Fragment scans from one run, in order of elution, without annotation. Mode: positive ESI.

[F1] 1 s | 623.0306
mass/charge, Relative intensity
125.9931, 3
269.9400, 6
289.9463, 7
290.9263, 4
309.9549, 5
311.9539, 4
329.9578, 3
331.9552, 11
333.9486, 4
349.9596, 3
351.9601, 9
353.9579, 6
373.9637, 4
393.9692, 22
395.9706, 5
413.9766, 14
415.9744, 14
455.9874, 17
457.9838, 8
475.9945, 23
477.9892, 38
478.9899, 5
540.0057, 100
541.0114, 12
558.0158, 29
559.0264, 4
623.0324, 89

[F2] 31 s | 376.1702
mass/charge, Relative intensity
102.0562, 19
110.0679, 14
118.0765, 10
120.0836, 20
127.0527, 29
129.1033, 19
130.0521, 27
130.0920, 10
136.0786, 17
146.0620, 12
148.0632, 27
156.1058, 25
166.0555, 10
167.0822, 20
168.0677, 15
183.1126, 48
185.0538, 13
186.0882, 12
195.0757, 27
201.0903, 15
201.1245, 100
203.0665, 14
211.1135, 16
213.0918, 12
229.1229, 22
231.1012, 23
241.0826, 12
263.0869, 14

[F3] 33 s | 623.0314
mass/charge, Relative intensity
120.0830, 6
166.0889, 11
204.9742, 5
269.9401, 4
287.9453, 5
289.9418, 8
290.9279, 5
291.9283, 4
329.9574, 6
331.9521, 15
333.9483, 5
351.9615, 12
353.9615, 6
373.9635, 4
393.9716, 25
395.9644, 6
413.9769, 14
415.9739, 16
455.9857, 22
457.9863, 7
475.9947, 24
477.9886, 44
478.9890, 6
539.8791, 4
540.0070, 100
541.0105, 11
558.0159, 33
623.0331, 96

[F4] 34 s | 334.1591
mass/charge, Relative intensity
103.0378, 7
115.0547, 19
120.0832, 100
121.0873, 56
130.0505, 18
130.0870, 9
132.1023, 9
133.0619, 7
141.1022, 13
143.1225, 7
145.0696, 8
149.0692, 7
157.0621, 67
159.1140, 8
166.0868, 35
167.0722, 7
167.0943, 11
175.0745, 19
187.0786, 9
187.1110, 16
201.1232, 17
203.0364, 9
203.0581, 8
203.1433, 10
212.0924, 15
213.0707, 8
215.1388, 12
247.1311, 12

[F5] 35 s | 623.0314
mass/charge, Relative intensity
125.9934, 6
204.9767, 5
245.9360, 4
269.9351, 5
287.9506, 6
289.9434, 9
290.9271, 7
311.9455, 4
329.9625, 5
331.9540, 14
333.9447, 4
351.9617, 12
353.9534, 4
373.9610, 4
391.9753, 4
393.9691, 25
395.9679, 5
413.9756, 18
415.9739, 19
455.9855, 21
457.9801, 7
475.9911, 26
477.9922, 40
478.9890, 6
540.0042, 100
541.0105, 11
558.0135, 32
623.0335, 87

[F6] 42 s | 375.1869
mass/charge, Relative intensity
102.0591, 18
120.0857, 13
127.0548, 27
129.1034, 22
130.0515, 14
132.1071, 35
136.0475, 11
138.0905, 15
141.1032, 19
143.1178, 26
145.0586, 34
159.0780, 20
167.0856, 17
171.0804, 12
173.0572, 37
181.0634, 33
183.1137, 22
184.0978, 12
197.1300, 12
198.0876, 14
199.0752, 16
201.1242, 100
203.1426, 17
216.1007, 25
217.0862, 26
227.0662, 15
240.1395, 19
245.0829, 12

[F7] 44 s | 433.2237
mass/charge, Relative intensity
115.0479, 9
127.0487, 12
130.0557, 17
132.0883, 9
141.0670, 11
145.0640, 16
146.0582, 10
147.0763, 10
148.0605, 28
156.1039, 10
159.1148, 100
169.1381, 10
171.1542, 10
173.0533, 9
183.1118, 17
185.0550, 12
187.0712, 16
187.1076, 54
188.0741, 34
188.1132, 13
201.0959, 13
201.1264, 73
217.0888, 14
229.1094, 25
230.1238, 10
231.0597, 11
231.1042, 10
247.1313, 45

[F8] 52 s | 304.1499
mass/charge, Relative intensity
103.0669, 9
110.0276, 13
114.0741, 12
114.0980, 14
116.0700, 13
120.0855, 17
127.0499, 16
128.0341, 8
132.1060, 42
133.1093, 8
141.0997, 9
142.0954, 8
143.1186, 12
145.0611, 34
159.1150, 100
161.1077, 9
171.1552, 11
181.0905, 10
185.1686, 13
188.0743, 7
189.1242, 29
191.1012, 8
199.0773, 9
201.1273, 10
217.0993, 7
240.1231, 8
245.1357, 9
258.1014, 7

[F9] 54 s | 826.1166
mass/charge, Relative intensity
144.0869, 2
146.0597, 6
188.0727, 58
189.0698, 3
205.0991, 15
206.0959, 2
477.9858, 2
621.8489, 2
622.0306, 100
622.9547, 3
623.0339, 15
624.0347, 2

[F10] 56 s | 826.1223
mass/charge, Relative intensity
146.0609, 4
188.0719, 52
189.0756, 7
205.0982, 15
206.1052, 3
540.0059, 4
621.8819, 3
622.0289, 100
622.9651, 2
623.0371, 11

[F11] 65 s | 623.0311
mass/charge, Relative intensity
125.9965, 5
204.9746, 5
269.9368, 7
287.9500, 6
289.9473, 9
290.9303, 6
291.9411, 4
292.9272, 5
311.9468, 4
331.9519, 16
333.9480, 6
351.9615, 10
353.9564, 4
373.9651, 6
393.9694, 28
395.9655, 7
411.9821, 4
413.9760, 16
415.9711, 14
455.9863, 20
457.9843, 7
475.9923, 25
477.9904, 43
478.9856, 7
540.0046, 100
541.0092, 10
558.0126, 34
623.0330, 98

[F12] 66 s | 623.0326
mass/charge, Relative intensity
125.9949, 6
247.9312, 4
269.9413, 4
274.9311, 4
287.9505, 5
289.9406, 6
290.9302, 5
291.9325, 6
311.9448, 4
329.9613, 4
331.9529, 12
333.9441, 4
351.9586, 12
352.9428, 4
353.9616, 6
393.9728, 26
413.9782, 17
415.9710, 15
455.9876, 19
457.9853, 6
475.9944, 24
477.9902, 41
478.9831, 6
540.0054, 100
541.0053, 11
558.0170, 34
559.0261, 5
623.0317, 96

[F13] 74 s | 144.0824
mass/charge, Relative intensity
98.0745, 39
103.0520, 46
111.0502, 32
115.0584, 57
117.0594, 100
118.0670, 48
120.0478, 28
127.0598, 41
128.0507, 39

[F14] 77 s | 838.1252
mass/charge, Relative intensity
144.0846, 23
145.0890, 3
217.0977, 36
218.1018, 4
621.9115, 5
622.0288, 100
623.0375, 14

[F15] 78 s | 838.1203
mass/charge, Relative intensity
144.0426, 3
144.0833, 42
173.1079, 3
217.0978, 34
218.1029, 7
354.1622, 2
539.9601, 2
621.8751, 3
622.0284, 100
623.0334, 13
624.0145, 2

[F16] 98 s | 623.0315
mass/charge, Relative intensity
125.9938, 6
204.9754, 4
269.9362, 6
287.9468, 6
289.9429, 7
290.9275, 5
291.9400, 4
311.9401, 4
329.9579, 5
331.9545, 13
351.9630, 12
352.9491, 4
353.9561, 4
373.9642, 4
393.9696, 25
413.9740, 16
415.9688, 15
416.9590, 5
455.9874, 21
457.9792, 10
475.9935, 25
477.9893, 42
478.9919, 6
540.0067, 100
541.0095, 13
558.0164, 36
559.0247, 4
623.0316, 91

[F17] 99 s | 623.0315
mass/charge, Relative intensity
125.9963, 4
245.9357, 3
269.9392, 4
287.9496, 5
289.9428, 8
290.9275, 5
291.9370, 4
329.9542, 5
331.9556, 13
333.9496, 4
351.9591, 7
352.9448, 5
353.9511, 3
373.9644, 5
393.9701, 24
395.9642, 4
413.9776, 13
415.9712, 13
416.9655, 4
455.9875, 22
457.9823, 7
475.9947, 22
477.9897, 35
478.9830, 4
540.0059, 100
541.0079, 11
558.0150, 29
623.0320, 93

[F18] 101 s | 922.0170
mass/charge, Relative intensity
175.1260, 7
285.2057, 7
311.1842, 6
367.0537, 6
455.1558, 5
461.2315, 7
482.2269, 6
488.1432, 6
563.0508, 6
922.0136, 100

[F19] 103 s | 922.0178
mass/charge, Relative intensity
301.1475, 6
368.1753, 6
601.1493, 6
791.0088, 5
922.0070, 100

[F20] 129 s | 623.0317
mass/charge, Relative intensity
125.9942, 6
204.9760, 4
269.9373, 4
287.9470, 5
289.9441, 9
290.9243, 4
311.9444, 4
329.9612, 4
331.9507, 13
333.9497, 4
351.9576, 9
353.9547, 5
373.9676, 5
393.9705, 25
395.9667, 5
411.9753, 4
413.9756, 15
415.9730, 15
455.9849, 21
457.9836, 7
475.9933, 26
477.9874, 40
478.9689, 4
478.9937, 4
540.0046, 100
541.0082, 12
558.0184, 33
623.0306, 91

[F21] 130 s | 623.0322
mass/charge, Relative intensity
274.9330, 3
287.9464, 4
289.9446, 8
290.9301, 5
291.9377, 4
292.9224, 3
329.9595, 3
331.9528, 10
333.9491, 4
351.9601, 8
353.9576, 5
373.9634, 5
393.9699, 19
395.9669, 5
411.9789, 3
413.9765, 15
415.9722, 14
455.9888, 20
457.9819, 8
475.9901, 21
477.9888, 36
478.9793, 4
494.0084, 4
540.0043, 100
541.0087, 10
558.0170, 34
559.0179, 4
623.0317, 87

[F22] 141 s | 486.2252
mass/charge, Relative intensity
102.0623, 24
110.0703, 17
147.0792, 10
156.0797, 15
166.0599, 8
170.1224, 7
171.1127, 8
173.1223, 7
181.0629, 7
183.1137, 26
185.1239, 8
185.1696, 10
187.1083, 11
187.1441, 8
188.1134, 8
205.0800, 9
215.1039, 17
215.1386, 65
229.1165, 100
241.0949, 8
243.1316, 47
270.1067, 7
300.1170, 14
304.1546, 7
318.0991, 12
319.0959, 9
358.1555, 7
372.1775, 16

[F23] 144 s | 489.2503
mass/charge, Relative intensity
102.0577, 15
118.0881, 16
126.0265, 10
129.0739, 15
129.1099, 12
143.1154, 27
167.0869, 11
167.1217, 13
171.1139, 23
173.1251, 17
183.0814, 12
183.1147, 66
185.0929, 14
187.1118, 12
195.0813, 12
196.0569, 11
197.1324, 15
201.1243, 21
203.1062, 15
213.0870, 19
215.0988, 19
215.1379, 72
221.1102, 23
229.1189, 100
231.1004, 23
241.0863, 21
243.1369, 38
259.0832, 14

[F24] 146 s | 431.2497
mass/charge, Relative intensity
102.0575, 7
116.0730, 26
144.0866, 6
157.0673, 10
157.1328, 8
169.0835, 9
171.1421, 7
173.0971, 11
183.1154, 13
185.1310, 19
185.1664, 32
186.1259, 6
187.1057, 27
197.1297, 19
198.1294, 6
199.1483, 7
201.1253, 100
202.0851, 13
202.1266, 10
203.1396, 14
213.1573, 23
215.1053, 18
215.1401, 35
229.1200, 63
230.1228, 13
243.1281, 9
244.1325, 7
263.0870, 7

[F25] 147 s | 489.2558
mass/charge, Relative intensity
102.0564, 7
110.0719, 6
118.0889, 17
129.1067, 7
143.0962, 6
143.1228, 19
159.0832, 7
171.0785, 6
183.1142, 71
184.1179, 7
187.1113, 11
195.0792, 18
197.1316, 10
201.1269, 19
203.1049, 10
213.0881, 17
215.1390, 100
216.1451, 8
225.1623, 7
229.1188, 97
230.1283, 12
231.1028, 27
241.0837, 12
243.1355, 63
244.1416, 9
247.1337, 12
259.0877, 14
311.1978, 7

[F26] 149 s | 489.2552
mass/charge, Relative intensity
102.0602, 30
118.0886, 19
130.0532, 19
143.1215, 35
167.0903, 10
171.1082, 12
173.1296, 11
183.1159, 65
185.0983, 10
195.0771, 9
197.1270, 14
201.1222, 23
203.1065, 12
211.1113, 11
213.0884, 27
215.1370, 100
216.1501, 9
221.1149, 8
229.1189, 79
230.1139, 12
231.0974, 23
241.0818, 23
243.1335, 63
244.1336, 10
247.1228, 9
259.0900, 28
302.1704, 9
358.1565, 10

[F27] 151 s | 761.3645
mass/charge, Relative intensity
155.0778, 11
157.1327, 7
173.1276, 6
201.1260, 15
213.1213, 8
224.1030, 6
229.1140, 14
242.1138, 21
243.1317, 7
301.1601, 5
302.1483, 6
311.1191, 9
311.1390, 8
329.1475, 10
347.1224, 11
398.1551, 6
415.1631, 6
426.1068, 6
426.1641, 8
444.1747, 33
462.1794, 10
543.1802, 6
543.2225, 6
561.1208, 6
561.2513, 100
562.2499, 26
563.2341, 7
761.3634, 10

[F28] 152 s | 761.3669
mass/charge, Relative intensity
144.0812, 4
155.0805, 8
172.0744, 5
201.1281, 8
203.0668, 5
213.1228, 5
215.1009, 6
229.1190, 14
242.1091, 20
243.1098, 10
247.1278, 5
261.1534, 4
274.1497, 4
290.0923, 5
311.1393, 10
329.1491, 5
347.1117, 5
442.2193, 6
444.1302, 9
444.1784, 25
445.1630, 5
462.1815, 5
543.2374, 8
544.2303, 6
561.1368, 7
561.2524, 100
562.2534, 27
563.2495, 8

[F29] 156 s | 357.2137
mass/charge, Relative intensity
102.0607, 20
116.0749, 17
132.1025, 24
136.0774, 9
139.0844, 8
143.1214, 16
155.1241, 11
157.1000, 9
173.0913, 7
183.1190, 37
185.1041, 7
197.1286, 62
198.1270, 9
201.0922, 20
201.1243, 100
212.1056, 8
213.1196, 8
214.1012, 10
214.1571, 7
215.1381, 27
225.1269, 8
226.1194, 10
228.1343, 18
229.1182, 76
242.1097, 8
243.1346, 89
261.1434, 18
326.1707, 7

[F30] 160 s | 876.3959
mass/charge, Relative intensity
155.0851, 5
172.1089, 3
201.1200, 7
214.1171, 4
224.1054, 4
229.1164, 10
242.1168, 22
293.1192, 5
301.1591, 4
311.1316, 8
329.1391, 9
407.1765, 5
426.1613, 6
444.1728, 18
462.1801, 6
470.2301, 3
531.2044, 4
543.2445, 5
544.2563, 4
557.2567, 4
561.1642, 7
561.2475, 100
562.1565, 4
562.2534, 22
563.2499, 4
648.2814, 11
649.2890, 6
876.3942, 8

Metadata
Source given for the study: animalia
MS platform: maXis
Preparation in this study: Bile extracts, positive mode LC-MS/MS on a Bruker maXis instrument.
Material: bile
Method: positive mode LC-MS/MS, maXis
Study: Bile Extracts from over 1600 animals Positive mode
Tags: Bile Acids, Animals, Bile Salts
